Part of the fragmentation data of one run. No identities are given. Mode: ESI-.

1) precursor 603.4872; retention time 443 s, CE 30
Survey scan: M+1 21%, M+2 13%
(603.4869,100.00) (67.0556,4.11) (66.9440,4.08) (80.9655,0.63) (116.9286,0.61) (169.0897,0.61) (96.9604,0.51)

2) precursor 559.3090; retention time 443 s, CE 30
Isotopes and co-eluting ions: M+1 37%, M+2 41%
(227.2020,100.00) (391.2325,36.01) (96.9608,7.41) (404.4339,6.66) (535.4022,6.50) (183.1535,6.00)

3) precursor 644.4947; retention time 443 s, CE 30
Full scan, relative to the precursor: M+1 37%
(644.4939,100.00) (512.1701,7.73) (627.5231,6.76) (513.1703,3.29) (511.1672,2.81) (116.9286,2.73) (378.2701,0.98) (466.2795,0.96) (117.9290,0.73)

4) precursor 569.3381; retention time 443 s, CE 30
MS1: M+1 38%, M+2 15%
(392.2373,100.00) (393.2349,82.37) (391.2346,65.62) (394.2389,7.98) (525.3344,6.93) (255.2336,4.81)

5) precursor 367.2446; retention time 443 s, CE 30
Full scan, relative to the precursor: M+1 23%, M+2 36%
(367.3594,100.00) (367.1929,1.34) (366.3487,0.92)

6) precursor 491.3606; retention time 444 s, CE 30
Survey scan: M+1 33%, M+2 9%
(435.2635,100.00) (434.2666,42.38) (433.2656,6.73) (436.2667,5.49) (434.3384,4.64)

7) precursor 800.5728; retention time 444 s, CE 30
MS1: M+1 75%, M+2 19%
(116.9288,100.00) (117.9287,6.78)

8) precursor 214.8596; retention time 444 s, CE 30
(214.8597,100.00) (197.8568,99.90) (116.9287,23.61) (114.9347,17.33) (134.0074,7.24) (198.8584,4.40)

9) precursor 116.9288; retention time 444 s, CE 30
(116.9289,100.00) (99.9260,2.05)

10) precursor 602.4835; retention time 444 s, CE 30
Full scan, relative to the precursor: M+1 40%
(602.4835,100.00) (66.9440,4.40) (67.0555,0.59) (80.9653,0.59) (512.1761,0.52)

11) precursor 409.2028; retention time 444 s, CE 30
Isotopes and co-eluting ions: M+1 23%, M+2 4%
(409.2021,100.00) (391.2341,37.92) (273.0773,27.25) (312.1373,6.88) (284.1412,6.77) (392.2295,2.92) (274.0807,2.16) (340.1299,2.12) (60.9440,1.80) (351.1508,1.77) (381.2076,1.75) (256.9792,1.74)

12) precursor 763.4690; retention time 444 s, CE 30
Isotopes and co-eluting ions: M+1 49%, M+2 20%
(116.9288,100.00) (627.5224,31.25) (585.2991,7.57) (269.2489,6.98) (255.2336,4.73) (628.5240,4.37) (96.9698,4.32) (117.9290,4.17) (630.5253,4.01)

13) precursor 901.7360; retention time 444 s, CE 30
(901.7401,100.00) (116.9288,18.87) (529.3941,11.36) (96.9604,7.92) (840.7153,6.62) (530.3979,4.75) (114.9344,3.16) (100.0843,2.98) (842.5410,1.44) (531.4089,1.37) (841.7148,1.33) (99.9259,1.30) (751.4599,0.92) (645.5311,0.89)

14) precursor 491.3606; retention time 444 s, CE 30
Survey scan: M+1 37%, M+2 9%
(435.2635,100.00) (434.2664,43.09) (436.2662,10.35)

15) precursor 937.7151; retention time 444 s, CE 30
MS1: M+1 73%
(116.9288,100.00) (241.2177,65.23) (269.2491,44.36) (541.2097,32.74) (526.1870,25.32) (397.1360,17.54) (279.2334,15.34) (540.2023,14.78) (100.9338,10.37) (235.0827,9.33) (613.2321,8.84) (612.2232,8.58) (542.2119,7.32) (583.2997,7.04)

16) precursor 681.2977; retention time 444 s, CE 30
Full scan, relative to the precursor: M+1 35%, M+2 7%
(653.3030,100.00) (681.2973,80.37) (383.3546,34.40) (78.9592,27.54) (285.1267,21.13) (116.9292,20.18) (438.3943,19.48) (426.3986,16.91) (654.3059,14.58) (447.1360,13.72) (337.3481,12.24) (424.3781,7.12) (439.4019,6.71) (384.3577,6.28)

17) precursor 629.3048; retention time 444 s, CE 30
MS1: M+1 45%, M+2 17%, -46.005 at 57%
(583.2991,100.00) (461.0984,38.40) (584.3017,19.63) (462.1003,7.86)

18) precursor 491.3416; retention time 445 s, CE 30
(433.2641,100.00) (434.2654,13.29)

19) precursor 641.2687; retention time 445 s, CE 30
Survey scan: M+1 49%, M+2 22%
(511.1687,100.00) (116.9288,57.28) (464.2763,16.24) (512.1699,15.62) (117.9289,14.83) (506.3235,12.77) (465.2739,9.89) (507.3223,8.87) (463.2746,6.88) (625.2567,6.69) (118.9264,4.78) (505.3218,4.15)

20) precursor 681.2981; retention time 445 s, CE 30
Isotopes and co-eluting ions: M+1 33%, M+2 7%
(505.3211,100.00) (383.3537,51.27) (654.3066,46.31) (653.3040,42.50) (426.3947,35.50) (681.2990,34.91) (438.3944,29.64) (78.9593,27.59) (116.9288,26.59) (337.3486,20.40) (255.2342,14.48) (382.3732,13.99) (285.1278,12.62) (267.2341,12.38)

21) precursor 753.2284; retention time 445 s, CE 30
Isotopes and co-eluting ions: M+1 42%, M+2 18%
(116.9288,100.00) (583.2991,97.31) (584.3019,90.04) (585.2988,50.24) (339.3268,25.32) (706.5018,25.32) (698.3862,13.51) (707.5030,10.36) (277.2190,10.36) (152.9966,8.97) (699.3807,6.94) (697.3871,6.46) (117.9289,5.03) (100.9335,4.46)

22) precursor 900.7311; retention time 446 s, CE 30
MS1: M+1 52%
(900.7384,100.00) (529.3944,8.36) (96.9603,5.15) (116.9288,4.15) (100.0842,3.90) (750.4575,2.10) (646.5363,1.43) (645.5359,1.34) (114.9342,1.15) (840.7155,1.07) (768.4642,0.85) (530.3988,0.78) (253.2173,0.75) (749.4614,0.64)

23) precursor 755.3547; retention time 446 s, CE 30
(339.3272,100.00) (152.9961,42.87) (279.2334,38.77) (116.9288,38.18) (423.4218,13.34) (475.3162,7.31) (585.2994,7.08) (340.3315,6.37) (584.3000,6.10) (493.3312,5.65)

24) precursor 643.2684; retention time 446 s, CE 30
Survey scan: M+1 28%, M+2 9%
(511.1681,100.00) (116.9287,58.84) (464.2750,17.03) (512.1700,15.10) (506.3246,14.42) (117.9291,13.29) (507.3222,9.03) (465.2695,8.76) (463.2766,8.53) (505.3211,4.58)

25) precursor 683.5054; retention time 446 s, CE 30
(683.5053,100.00) (505.3213,78.22) (506.3236,14.14) (383.3530,8.71) (426.3949,6.36) (438.3958,5.22) (337.3491,4.73) (75.9457,4.55) (116.9288,3.86)

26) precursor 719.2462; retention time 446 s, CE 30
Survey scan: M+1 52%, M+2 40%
(116.9288,100.00) (253.2178,38.09) (255.2335,18.35) (241.2174,11.60) (682.6401,6.96) (628.5209,4.69) (267.2335,4.69)

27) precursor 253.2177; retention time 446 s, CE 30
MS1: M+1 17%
(253.2177,100.00) (253.1480,0.77) (253.2873,0.74) (253.2730,0.64) (253.1267,0.58) (253.1621,0.55)

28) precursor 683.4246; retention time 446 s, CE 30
(505.3214,100.00) (506.3239,13.60) (383.3531,10.32) (426.3955,9.81) (75.9457,7.04) (116.9288,6.52) (438.3943,6.49) (337.3490,5.52)

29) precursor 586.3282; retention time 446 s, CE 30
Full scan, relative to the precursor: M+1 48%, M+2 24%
(253.2177,100.00) (61.9885,15.50) (254.2214,15.39)

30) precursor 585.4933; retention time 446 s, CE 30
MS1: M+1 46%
(253.2177,100.00) (254.2213,7.07) (61.9885,5.80)

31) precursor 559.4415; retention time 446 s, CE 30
(559.4409,100.00) (391.2354,2.88) (227.2024,1.33) (96.9607,0.58) (280.9768,0.51)

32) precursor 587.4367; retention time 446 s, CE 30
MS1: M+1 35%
(253.2178,100.00) (254.2213,24.44) (333.2110,18.36) (255.2326,10.22) (541.2528,4.47)

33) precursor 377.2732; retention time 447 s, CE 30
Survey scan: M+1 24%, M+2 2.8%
(50.9100,100.00) (86.4965,99.46) (169.5140,98.49) (176.3703,87.40) (58.3119,87.01) (81.3567,86.72) (136.2077,86.18) (139.6514,83.06) (133.0130,77.39)

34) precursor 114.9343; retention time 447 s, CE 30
(114.9344,100.00) (97.9316,2.33)

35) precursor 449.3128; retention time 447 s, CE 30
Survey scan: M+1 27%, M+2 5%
(84.0457,100.00) (353.3437,75.34) (267.2690,66.46) (322.3136,52.10) (370.3351,51.51) (63.0050,46.07) (143.9001,42.14) (112.9663,38.65)

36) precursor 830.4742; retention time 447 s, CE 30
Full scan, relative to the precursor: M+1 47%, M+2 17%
(116.9288,100.00) (253.2177,42.21) (279.2335,22.99) (281.2490,9.23) (283.2647,7.78) (254.2213,7.31) (99.9261,4.57) (117.9289,4.53)

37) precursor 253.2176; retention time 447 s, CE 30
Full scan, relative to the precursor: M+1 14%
(253.2178,100.00) (253.1267,0.60)

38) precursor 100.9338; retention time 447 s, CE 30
(100.9339,100.00) (98.0473,0.52)

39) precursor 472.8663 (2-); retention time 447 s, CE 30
(529.3936,100.00) (341.0739,55.13) (900.7365,49.56) (370.3320,31.88) (901.7386,25.15) (530.3979,21.64) (383.1214,20.10) (898.7559,11.51) (899.7607,10.71) (267.2699,8.11) (371.3370,7.35) (531.4020,6.92) (100.0407,5.48) (388.1105,4.88)

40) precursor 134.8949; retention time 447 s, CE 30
(134.8950,100.00) (134.8664,3.93) (134.9160,0.68) (134.9395,0.59) (134.9217,0.55)

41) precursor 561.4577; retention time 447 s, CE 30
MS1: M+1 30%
(561.4550,100.00) (383.1225,7.29) (180.8908,2.76) (384.1221,1.66) (116.9286,1.55) (96.9604,1.41) (100.9341,1.06) (425.2007,0.76) (506.8833,0.61) (63.0899,0.57) (111.0498,0.53)

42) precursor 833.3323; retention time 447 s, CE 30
(116.9288,100.00) (281.2491,68.31) (283.2648,22.84) (282.2524,11.01) (117.9291,8.72) (772.6426,8.53) (255.2336,4.52) (168.0432,4.16)

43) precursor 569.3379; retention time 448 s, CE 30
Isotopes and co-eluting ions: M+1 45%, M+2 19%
(391.2347,100.00) (392.2367,11.13) (523.3325,4.60)

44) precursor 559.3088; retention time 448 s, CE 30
(391.2354,100.00) (227.2019,40.02) (96.9604,35.53) (79.9575,27.79)

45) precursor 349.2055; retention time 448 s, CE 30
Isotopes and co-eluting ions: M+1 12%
(253.2180,100.00) (83.5260,5.91) (66.5603,5.89) (63.1647,5.83) (97.8953,5.69) (60.2632,5.36) (70.6287,5.36) (127.7059,5.18) (93.4474,4.68)

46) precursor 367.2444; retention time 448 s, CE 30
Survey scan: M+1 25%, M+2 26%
(283.2643,100.00)

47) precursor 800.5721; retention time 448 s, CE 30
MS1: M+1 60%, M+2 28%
(116.9288,100.00) (117.9289,7.58)

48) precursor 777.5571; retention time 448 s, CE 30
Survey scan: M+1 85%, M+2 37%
(391.2346,100.00) (513.1691,12.83) (392.2377,11.44) (253.2175,10.78) (523.3337,8.56) (627.2563,7.05) (512.1688,5.04) (511.1680,4.32)

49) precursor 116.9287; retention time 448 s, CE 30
(116.9288,100.00) (99.9259,2.07)

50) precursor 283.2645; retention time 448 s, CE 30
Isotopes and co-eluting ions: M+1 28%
(283.2647,100.00) (51.9285,0.54)

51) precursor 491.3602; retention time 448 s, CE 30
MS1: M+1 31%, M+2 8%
(433.2640,100.00) (434.2661,12.32)

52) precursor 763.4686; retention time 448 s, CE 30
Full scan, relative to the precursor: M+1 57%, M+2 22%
(116.9287,100.00) (627.5229,20.86) (269.2491,6.31) (585.2996,5.33) (630.5254,4.79) (628.5225,4.63) (255.2336,4.52) (270.2526,4.24)

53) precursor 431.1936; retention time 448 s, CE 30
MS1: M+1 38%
(431.1936,100.00) (178.9108,27.29) (413.1838,15.28) (162.9164,15.22) (177.9034,11.18) (100.9340,4.71) (160.9006,4.10) (205.9356,3.24) (343.7916,2.90) (137.0296,2.49) (403.8866,2.44)

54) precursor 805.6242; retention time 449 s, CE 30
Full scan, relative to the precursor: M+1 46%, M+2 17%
(627.5225,100.00) (628.5252,18.16) (281.2491,6.50) (255.2335,4.12)

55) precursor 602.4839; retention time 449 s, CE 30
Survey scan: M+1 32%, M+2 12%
(602.4833,100.00) (241.2177,11.09) (66.9440,3.96) (512.1700,1.61) (116.9290,1.06) (255.2339,0.65) (155.9190,0.61) (267.2329,0.60) (284.7255,0.58)

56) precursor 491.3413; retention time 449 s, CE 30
(433.2640,100.00) (434.2662,11.88)

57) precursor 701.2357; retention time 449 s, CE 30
(116.9288,100.00) (253.2178,50.29) (281.2491,37.72) (254.2211,26.17) (655.3405,18.49) (283.2647,17.31) (654.6060,14.72) (255.2337,12.90) (152.9963,12.41) (368.3644,9.98) (367.3589,7.98) (282.2536,6.96) (78.9595,5.92) (117.9294,5.88)

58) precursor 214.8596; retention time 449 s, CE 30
(197.8569,100.00) (214.8598,86.28) (114.9345,19.04) (116.9287,18.90) (134.0074,6.87)

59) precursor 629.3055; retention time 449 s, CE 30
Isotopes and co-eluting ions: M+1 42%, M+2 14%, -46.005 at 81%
(583.2991,100.00) (461.0985,56.25) (584.3011,19.18) (462.0984,10.31) (575.1852,4.71)

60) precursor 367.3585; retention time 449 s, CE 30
(367.3590,100.00) (344.0891,0.84)

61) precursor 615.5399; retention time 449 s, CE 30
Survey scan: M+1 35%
(283.2647,100.00) (284.2682,7.07)

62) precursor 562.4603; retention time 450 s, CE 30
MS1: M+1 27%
(562.4598,100.00) (384.1215,5.18) (96.9605,3.05) (383.1187,2.48) (385.1164,1.82) (384.0558,1.31) (91.9669,1.09) (179.8400,0.95)

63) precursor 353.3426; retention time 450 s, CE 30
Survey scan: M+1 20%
(353.3437,100.00) (315.0483,1.50)

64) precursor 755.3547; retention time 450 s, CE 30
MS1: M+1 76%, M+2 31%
(339.3272,100.00) (116.9288,48.29) (152.9962,43.48) (279.2335,35.96) (423.4214,13.71) (585.2999,9.49) (475.3202,8.28) (584.3030,7.61) (493.3290,6.53) (340.3311,4.53) (586.3008,4.13)

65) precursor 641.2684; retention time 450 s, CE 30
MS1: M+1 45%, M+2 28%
(116.9288,100.00) (463.2740,19.31) (505.3222,16.24)

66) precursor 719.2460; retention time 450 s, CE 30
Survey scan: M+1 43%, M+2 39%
(116.9288,100.00) (253.2178,26.56) (255.2333,15.01) (241.2177,9.21) (628.5256,6.04) (682.6334,5.81) (117.9287,4.71) (267.2335,4.40)

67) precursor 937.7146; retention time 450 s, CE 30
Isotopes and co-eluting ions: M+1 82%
(117.0368,100.00) (177.0912,96.09) (285.8018,85.94) (778.8935,83.01)

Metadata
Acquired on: Thermo Orbitrap Exploris 120
Study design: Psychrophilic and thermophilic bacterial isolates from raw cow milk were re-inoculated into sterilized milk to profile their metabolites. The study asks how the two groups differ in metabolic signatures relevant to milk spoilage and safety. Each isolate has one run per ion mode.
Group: psychrophile
Material: sterilized milk culture
Strain: isolate B61
Method: negative ion mode
Treatment: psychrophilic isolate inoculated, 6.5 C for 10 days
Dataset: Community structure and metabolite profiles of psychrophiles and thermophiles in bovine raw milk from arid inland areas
